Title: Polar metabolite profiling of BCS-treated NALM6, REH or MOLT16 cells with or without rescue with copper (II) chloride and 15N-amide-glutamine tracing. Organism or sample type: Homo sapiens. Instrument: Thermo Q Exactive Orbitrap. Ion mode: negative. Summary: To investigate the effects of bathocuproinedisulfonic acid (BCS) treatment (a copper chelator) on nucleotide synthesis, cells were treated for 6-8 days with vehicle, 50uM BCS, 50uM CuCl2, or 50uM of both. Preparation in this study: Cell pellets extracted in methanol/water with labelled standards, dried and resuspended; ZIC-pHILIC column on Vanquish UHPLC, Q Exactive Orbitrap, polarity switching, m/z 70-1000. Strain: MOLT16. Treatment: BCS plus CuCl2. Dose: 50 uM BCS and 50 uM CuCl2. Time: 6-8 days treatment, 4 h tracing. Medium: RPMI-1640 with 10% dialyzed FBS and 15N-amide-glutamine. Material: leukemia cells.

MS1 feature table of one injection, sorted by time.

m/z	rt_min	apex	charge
212.076	11.15	8.7e5	-
228.997	11.15	6.1e5	-
135.039	11.15	5.8e5	-
255.234	11.15	5.5e5	-
279.451	11.15	4.9e5	-
282.021	11.15	4.2e5	2
121.031	11.15	3.6e5	-
559.908	11.15	3.5e5	-
257.982	11.15	2.8e5	-
156.014	11.15	2.7e5	-
157.125	11.15	2.7e5	-
152.037	11.15	2.2e5	-
283.265	11.15	2.1e5	-
228.985	11.15	1.9e5	-
178.993	11.15	1.8e5	-
193.009	11.15	1.8e5	-
177.032	11.15	1.7e5	-
516.974	11.15	1.7e5	2
115.042	11.15	1.6e5	-
183.014	11.15	1.4e5	-
185.113	11.15	1.4e5	-
135.074	11.17	8.1e5	-
87.009	11.20	1.3e6	-
106.997	11.20	5.0e5	-
85.030	11.20	4.2e5	-
176.021	11.20	2.9e5	-
168.985	11.20	2.5e5	-
229.977	11.20	1.9e5	-
206.032	11.20	1.8e5	-
116.985	11.20	1.8e5	-
262.527	11.20	1.5e5	-
423.251	11.20	1.4e5	-
192.024	11.20	1.4e5	-
177.005	11.20	1.4e5	-
366.068	11.22	1.9e5	-
145.016	11.22	2.3e6	1
80.965	11.22	1.1e6	-
89.025	11.22	9.5e5	-
76.970	11.22	9.0e5	-
96.970	11.22	7.8e5	-
101.025	11.22	7.6e5	-
95.980	11.22	5.8e5	-
100.041	11.22	5.7e5	-
74.025	11.22	5.6e5	-
152.990	11.22	4.9e5	-
83.014	11.22	4.1e5	-
71.014	11.22	4.1e5	-
161.010	11.22	4.0e5	-
188.021	11.22	3.7e5	-
96.978	11.22	3.7e5	-
134.991	11.22	3.6e5	-
103.004	11.22	3.4e5	-
104.036	11.22	1.9e5	-
98.967	11.22	1.9e5	-
166.016	11.22	1.9e5	-
91.022	11.22	1.8e5	-
81.046	11.22	1.8e5	-
148.035	11.22	1.7e5	-
99.020	11.22	1.6e5	-
116.037	11.22	1.4e5	-
393.013	11.30	1.9e6	1
437.019	11.30	1.6e6	-
527.959	11.30	1.4e6	-
351.038	11.30	1.4e6	1
263.476	11.30	1.4e6	2
407.028	11.30	1.4e6	1
363.069	11.30	1.1e6	-
379.033	11.30	1.1e6	1
306.986	11.30	9.4e5	1
456.994	11.30	8.8e5	-
425.039	11.30	8.8e5	1
279.053	11.30	7.5e5	1
135.037	11.30	7.1e5	-
307.048	11.30	6.9e5	-
228.997	11.30	5.4e5	-
302.052	11.30	5.2e5	1
392.017	11.30	4.4e5	-
350.042	11.30	4.0e5	-
291.084	11.30	3.8e5	1
391.033	11.30	3.8e5	-
406.032	11.30	3.5e5	-
255.234	11.30	3.4e5	-
136.042	11.30	3.4e5	-
335.074	11.30	3.3e5	1
363.038	11.30	2.9e5	1
459.002	11.30	2.9e5	-
378.038	11.30	2.9e5	-
421.043	11.30	2.5e5	-
310.989	11.30	2.4e5	-
409.100	11.30	2.3e5	1
239.005	11.30	2.3e5	-
362.085	11.30	2.2e5	1
154.949	11.30	2.2e5	-
264.474	11.30	2.0e5	-
380.065	11.30	2.0e5	-
423.256	11.30	2.0e5	-
335.044	11.30	1.9e5	-
309.047	11.30	1.9e5	-
278.057	11.30	1.8e5	-
452.994	11.30	1.8e5	-
245.972	11.30	1.7e5	-
242.177	11.30	1.6e5	-
306.052	11.30	1.5e5	-
382.966	11.30	1.5e5	-
338.073	11.30	1.5e5	-
422.799	11.30	1.4e5	-
317.016	11.37	2.3e5	1
111.010	11.37	2.0e6	-
88.988	11.37	1.9e6	-
415.038	11.37	1.4e6	-
87.009	11.37	1.0e6	-
96.970	11.37	7.6e5	-
112.990	11.37	5.7e5	-
106.997	11.37	5.6e5	-
261.949	11.37	5.0e5	-
100.041	11.37	4.0e5	-
95.980	11.37	3.7e5	-
129.032	11.37	3.3e5	-
72.993	11.37	3.2e5	-
85.030	11.37	2.7e5	-
83.014	11.37	2.6e5	-
96.978	11.37	2.5e5	-
148.035	11.37	1.6e5	-
404.029	11.39	3.5e5	1
83.025	11.40	2.7e5	-
261.949	11.47	5.7e5	-
351.038	11.47	3.9e5	1
393.013	11.47	2.9e5	-
334.011	11.47	2.6e5	-
379.033	11.47	2.4e5	-
306.986	11.47	3.6e5	-
279.053	11.47	1.9e5	-
341.073	11.47	1.8e5	-
426.022	11.47	1.7e5	-
80.965	11.50	1.6e6	-
88.004	11.50	7.6e5	-
98.025	11.50	5.4e5	-
136.042	11.50	4.8e5	-
129.032	11.50	4.1e5	-
116.037	11.50	2.0e5	-
153.032	11.50	1.9e5	-
112.006	11.50	1.7e5	-
88.988	11.52	2.0e6	-
106.042	11.52	1.4e5	-
415.037	11.55	9.6e5	-
232.028	11.55	1.5e5	-
334.011	11.57	1.4e6	-
261.949	11.57	7.9e5	-
246.991	11.57	3.6e5	-
135.026	11.57	3.3e5	-
393.012	11.57	3.2e5	1
426.022	11.57	2.3e5	-
307.048	11.57	1.8e5	-
285.073	11.57	1.7e5	-
319.012	11.57	1.6e5	-
294.084	11.57	1.6e5	-
506.993	11.57	1.5e5	-
407.028	11.60	1.3e6	-
173.010	11.60	1.2e6	-
190.037	11.60	6.3e5	-
382.063	11.60	4.8e5	-
164.058	11.60	4.5e5	-
146.047	11.60	4.4e5	-
130.016	11.60	4.3e5	-
257.982	11.60	4.3e5	-
364.992	11.60	3.8e5	1
109.042	11.60	3.6e5	-
134.049	11.60	3.4e5	-
179.057	11.60	3.3e5	-
291.084	11.60	3.2e5	1
192.024	11.60	2.0e5	-
143.000	11.60	1.9e5	-
319.079	11.60	1.7e5	-
121.042	11.60	1.6e5	-
363.039	11.60	1.5e5	-
182.011	11.62	1.7e6	1
128.037	11.62	1.4e6	-
437.019	11.62	1.3e6	1
505.990	11.62	1.3e6	-
415.038	11.62	1.1e6	1
351.038	11.62	1.0e6	1
206.032	11.62	8.8e5	-
149.011	11.62	7.4e5	-
115.005	11.62	7.3e5	-
263.476	11.62	6.0e5	-
110.026	11.62	5.5e5	-
403.032	11.62	5.1e5	-
334.023	11.62	4.4e5	-
263.022	11.62	4.3e5	-
459.001	11.62	4.2e5	1
279.053	11.62	4.1e5	1
71.014	11.62	3.6e5	-
359.074	11.62	3.3e5	-
303.084	11.62	3.2e5	-
456.994	11.62	3.0e5	1
277.057	11.62	2.7e5	-
235.047	11.62	2.4e5	-
368.977	11.62	2.3e5	-
144.032	11.62	2.3e5	-
293.050	11.62	2.2e5	-
667.025	11.62	2.0e5	1
152.037	11.62	1.9e5	-
421.056	11.62	1.8e5	-
395.028	11.62	1.8e5	-
170.011	11.62	1.8e5	-
178.993	11.62	1.7e5	-
138.988	11.62	1.7e5	-
451.074	11.62	1.6e5	-
350.054	11.62	1.6e5	-
197.978	11.62	1.6e5	-
197.996	11.62	1.6e5	-
403.045	11.62	1.4e5	-
148.995	11.62	1.4e5	-
132.032	11.62	1.4e5	-
527.959	11.64	8.3e5	1
228.997	11.64	8.2e5	1
404.029	11.65	2.2e6	1
138.021	11.65	1.5e6	-
395.969	11.65	1.2e6	-
421.043	11.65	1.1e6	-
391.033	11.65	1.0e6	1
306.986	11.65	9.3e5	1
117.021	11.65	9.0e5	-
89.025	11.65	8.8e5	-
396.961	11.65	7.2e5	-
335.044	11.65	6.7e5	1
335.074	11.65	6.0e5	1
157.013	11.65	5.4e5	-
379.033	11.65	5.2e5	1
214.018	11.65	5.1e5	-
161.011	11.65	4.2e5	-
126.021	11.65	3.0e5	-
184.987	11.65	2.7e5	-
239.005	11.65	2.5e5	-
488.051	11.65	2.5e5	1
350.042	11.65	2.4e5	-
310.989	11.65	2.4e5	-
229.977	11.65	2.2e5	-
365.018	11.65	2.1e5	-
390.037	11.65	2.1e5	-
114.021	11.65	2.1e5	-
408.032	11.65	2.0e5	1
303.017	11.65	1.9e5	-
316.012	11.65	1.9e5	-
122.026	11.65	1.8e5	-
365.084	11.65	1.6e5	-
339.058	11.65	1.5e5	-
162.042	11.65	1.5e5	-
275.042	11.65	1.4e5	-
183.042	11.65	1.4e5	-
333.047	11.67	1.6e5	-
232.028	11.67	2.2e5	-
265.057	11.67	1.8e5	-
188.021	11.70	1.0e6	-
134.990	11.70	3.3e5	-
86.025	11.70	3.1e5	-
96.978	11.70	2.5e5	-
450.090	11.70	2.1e5	-
158.011	11.70	1.8e5	-
570.108	11.70	1.7e5	-
197.997	11.70	1.7e5	-
166.056	11.70	1.6e5	-
343.032	11.70	1.5e5	-
81.046	11.70	1.5e5	-
140.001	11.70	1.4e5	-
366.069	11.70	1.4e5	-
337.023	11.72	6.5e5	1
96.970	11.72	6.4e5	-
365.036	11.72	4.2e5	-
179.021	11.72	1.9e5	-
440.999	11.72	1.7e5	1
354.069	11.72	1.7e5	-
744.085	11.72	1.7e5	-
205.048	11.72	1.4e5	-
338.074	11.74	2.0e5	-
336.027	11.74	1.6e5	-
461.017	11.74	1.5e5	-
406.044	11.75	1.2e6	1
312.009	11.75	7.6e5	-
237.026	11.75	4.7e5	-
134.049	11.75	3.8e5	-
393.049	11.75	3.6e5	-
209.020	11.75	3.1e5	-
453.090	11.75	2.9e5	-
353.054	11.75	2.1e5	1
671.056	11.75	2.0e5	1
314.007	11.75	1.8e5	-
165.032	11.75	1.5e5	-
323.061	11.75	1.5e5	-
273.074	11.75	1.5e5	-
439.035	11.76	8.3e5	1
367.051	11.76	3.0e5	1
405.048	11.76	2.8e5	-
417.053	11.77	6.7e5	1
381.080	11.77	4.4e5	-
485.060	11.77	2.3e5	-
449.037	11.77	1.8e5	1
130.024	11.77	1.7e5	-
290.100	11.77	1.5e5	-
321.047	11.77	1.5e5	-
180.540	11.77	1.4e5	-
267.036	11.79	9.7e5	1
409.100	11.79	7.7e5	-
572.123	11.79	2.9e5	-
362.085	11.79	2.0e6	1
441.051	11.79	1.8e6	1
348.058	11.79	2.9e5	-
140.982	11.79	2.6e5	-
419.069	11.79	2.5e5	-
193.036	11.79	1.6e5	-
408.060	11.79	1.5e5	-
131.000	11.79	1.5e5	-
197.978	11.79	1.5e5	-
424.055	11.81	1.9e6	-
100.989	11.82	1.8e6	-
87.009	11.82	1.7e6	-
409.044	11.82	8.3e5	-
423.059	11.82	5.5e5	-
443.014	11.82	5.2e5	1
200.999	11.82	4.5e5	-
143.109	11.82	3.1e5	-
383.065	11.82	2.2e5	-
191.038	11.82	1.8e5	-
397.062	11.82	1.7e5	-
269.015	11.82	1.6e5	-
410.103	11.82	1.6e5	-
737.997	11.82	1.5e5	-
345.058	11.84	5.2e5	-
611.146	11.84	3.1e5	-
673.072	11.84	2.3e5	-
363.069	11.84	1.1e6	-
336.058	11.84	8.9e5	1
148.035	11.84	2.7e5	-
279.036	11.84	2.6e5	-
425.057	11.84	2.1e5	-
439.022	11.84	1.7e5	-
123.011	11.84	1.5e5	-
457.025	11.84	1.4e5	-
117.992	11.84	1.4e5	-
617.154	11.86	7.3e5	1
304.997	11.87	2.0e6	1
263.022	11.87	8.1e5	1
322.972	11.87	7.8e5	1
233.012	11.87	5.0e5	1
304.000	11.87	4.6e5	-
578.961	11.87	2.6e5	1
338.967	11.87	2.6e5	1
285.026	11.87	2.4e5	-
308.073	11.87	1.9e5	-
443.027	11.87	1.7e5	-
651.077	11.87	1.6e5	1
320.995	11.87	1.6e5	-
245.042	11.87	1.5e5	-
242.032	11.89	6.6e5	1
305.063	11.89	6.5e5	-
235.028	11.89	5.3e5	-
418.960	11.89	5.0e5	1
161.028	11.89	3.7e5	-
173.027	11.89	1.8e5	-
322.984	11.89	1.7e5	-
364.072	11.89	1.6e5	-
531.033	11.89	1.4e5	-
340.983	11.91	5.7e5	1
245.012	11.91	3.8e5	-
201.053	11.92	1.1e6	-
292.068	11.92	5.4e5	1
204.981	11.92	5.0e5	-
410.992	11.92	2.9e5	-
324.058	11.92	2.3e5	-
323.007	11.92	1.9e5	-
262.026	11.92	1.7e5	-
219.063	11.92	1.5e5	-
98.967	11.92	1.5e5	-
232.016	11.92	1.4e5	-
263.053	11.94	1.8e5	-
588.077	11.94	1.8e5	1
128.970	11.94	1.1e6	1
75.009	11.94	5.8e5	-
321.008	11.94	5.7e5	-
132.997	11.94	5.7e5	-
226.933	11.94	2.9e5	-
154.949	11.94	2.7e5	-
221.939	11.94	2.7e5	-
215.057	11.94	2.4e5	-
259.008	11.94	1.8e5	-
185.988	11.94	1.6e5	-
132.000	11.94	1.4e5	-
290.949	11.96	6.7e5	1
304.012	11.96	3.1e5	-
289.002	11.96	2.3e5	-
278.016	11.97	8.3e5	1
299.917	11.97	3.9e5	-
200.954	11.97	3.8e5	-
300.914	11.97	2.7e5	-
277.018	11.97	2.4e5	-
319.985	11.97	2.4e5	-
322.023	11.97	2.3e5	-
402.926	11.97	1.7e5	-
617.954	11.97	1.5e5	1
288.950	11.99	1.0e6	-
